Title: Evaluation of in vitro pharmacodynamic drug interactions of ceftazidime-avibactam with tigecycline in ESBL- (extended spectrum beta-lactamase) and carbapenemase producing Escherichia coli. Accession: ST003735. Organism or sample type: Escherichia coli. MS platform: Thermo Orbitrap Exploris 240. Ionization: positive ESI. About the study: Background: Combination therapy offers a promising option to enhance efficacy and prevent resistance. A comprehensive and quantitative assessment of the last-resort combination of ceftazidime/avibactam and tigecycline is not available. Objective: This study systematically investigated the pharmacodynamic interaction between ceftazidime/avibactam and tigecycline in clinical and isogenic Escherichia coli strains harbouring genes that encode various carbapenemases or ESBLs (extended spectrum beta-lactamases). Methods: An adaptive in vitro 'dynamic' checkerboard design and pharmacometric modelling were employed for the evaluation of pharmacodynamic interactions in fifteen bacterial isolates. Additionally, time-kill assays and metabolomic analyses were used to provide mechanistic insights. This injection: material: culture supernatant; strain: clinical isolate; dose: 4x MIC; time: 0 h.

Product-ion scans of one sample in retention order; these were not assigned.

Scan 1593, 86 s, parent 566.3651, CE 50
81.0959,706; 84.0532,731; 94.8763,869; 128.9869,722; 222.8915,999; 239.8981,774; 474.5600,807; 475.0473,669

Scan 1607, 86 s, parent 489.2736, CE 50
70.0651,982; 86.0965,999; 150.1884,226; 181.0979,337

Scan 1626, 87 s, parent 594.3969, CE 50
93.2753,159; 98.2874,170; 189.5761,173; 228.3980,324; 228.4291,999; 269.7458,163; 329.8954,177; 566.3242,173

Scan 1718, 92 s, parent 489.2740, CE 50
64.8838,341; 67.8848,332; 70.0651,719; 86.0967,779; 376.2209,999

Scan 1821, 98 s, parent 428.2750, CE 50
69.0698,455; 70.0651,598; 72.0808,506; 86.0964,677; 140.1436,999; 154.1587,692; 161.9598,273; 204.0514,300;
248.7484,319; 339.3941,315; 380.8515,326

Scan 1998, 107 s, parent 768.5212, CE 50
86.0963,579; 169.1341,188; 183.1490,999; 211.1439,676; 229.1546,151; 231.1712,247; 237.7803,90; 324.2270,112;
522.8855,93

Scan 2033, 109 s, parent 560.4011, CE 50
70.0653,788; 72.0809,999; 86.0961,563; 161.9250,268; 530.1954,280

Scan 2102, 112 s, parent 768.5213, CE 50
86.0965,477; 102.0966,83; 169.1341,332; 183.1499,504; 197.1278,168; 211.1440,250; 216.0993,81; 229.1546,999;
243.7598,90; 279.0395,86; 328.2249,200

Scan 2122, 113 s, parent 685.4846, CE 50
82.9075,96; 86.0964,758; 116.8487,108; 183.1494,999; 199.1805,142; 211.1454,343; 245.1842,173; 277.1869,102;
342.2400,157

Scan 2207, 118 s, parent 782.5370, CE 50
86.0963,589; 105.0710,57; 120.8959,47; 183.1492,756; 185.1648,84; 211.1438,235; 229.1549,999; 245.1871,78;
342.2394,91; 502.5271,53

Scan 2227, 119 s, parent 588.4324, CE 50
70.0652,731; 86.0965,999; 168.1125,256; 187.9073,285; 300.8260,293

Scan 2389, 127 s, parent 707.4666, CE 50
86.0967,183; 120.0813,72; 140.0685,47; 154.0836,102; 251.1364,415; 267.1678,64; 364.2208,999; 366.2355,589

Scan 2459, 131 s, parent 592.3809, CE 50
309.3398,991; 417.9244,968; 447.8810,966; 590.4799,999

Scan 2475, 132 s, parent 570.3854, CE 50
70.0652,999; 72.0808,323; 86.0964,684; 110.0715,295

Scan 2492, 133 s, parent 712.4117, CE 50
86.0964,856; 183.1496,999; 211.1442,373; 590.3222,206

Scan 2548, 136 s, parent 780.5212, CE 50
86.0965,999; 161.1075,539; 183.1498,667; 229.1534,552; 332.7875,637; 377.2466,470

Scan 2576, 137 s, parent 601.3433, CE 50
70.0650,156; 72.0807,952; 86.0963,999; 231.1708,197

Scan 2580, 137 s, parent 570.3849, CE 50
61.6592,192; 70.0651,778; 78.7251,148; 86.0966,713; 90.6574,183; 96.5740,188; 97.9913,147; 113.3970,201;
117.6684,166; 135.3727,163; 141.5789,174; 177.6542,166; 228.4174,999

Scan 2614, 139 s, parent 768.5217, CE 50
86.0962,797; 93.8714,195; 183.1487,999; 211.1443,485; 215.1398,934; 342.2404,394

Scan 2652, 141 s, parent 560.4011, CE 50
70.0653,999; 72.0809,460; 86.0965,412; 256.8422,281; 288.2893,250

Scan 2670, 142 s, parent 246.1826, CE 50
69.0699,35; 86.0963,999; 87.0996,649

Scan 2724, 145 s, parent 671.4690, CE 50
72.0808,560; 86.0965,999; 102.0770,533; 141.8530,531; 152.0745,500; 169.1337,749; 378.3204,529; 485.8038,520

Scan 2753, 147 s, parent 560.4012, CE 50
70.0651,240; 72.0809,108; 79.4795,58; 86.0963,84; 228.4168,999

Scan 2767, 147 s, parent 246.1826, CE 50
86.0963,999; 87.0996,646

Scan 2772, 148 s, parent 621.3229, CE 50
110.0716,999; 251.1524,546; 283.1179,417; 292.1273,457; 413.4592,424

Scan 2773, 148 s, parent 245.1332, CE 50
69.0698,22; 86.0963,999; 132.1017,23

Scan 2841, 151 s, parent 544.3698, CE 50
70.0649,999; 72.0806,230; 86.0962,689; 229.1553,309

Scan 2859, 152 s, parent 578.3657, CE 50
68.9889,544; 70.0650,999; 120.0806,622; 202.0440,463

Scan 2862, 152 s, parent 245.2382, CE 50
69.0699,54; 86.0963,999; 132.1016,23

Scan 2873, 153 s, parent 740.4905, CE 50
169.1335,999; 169.9072,97; 197.1275,612; 199.1435,112; 215.2703,91; 217.1546,145; 296.1978,97; 383.7399,88
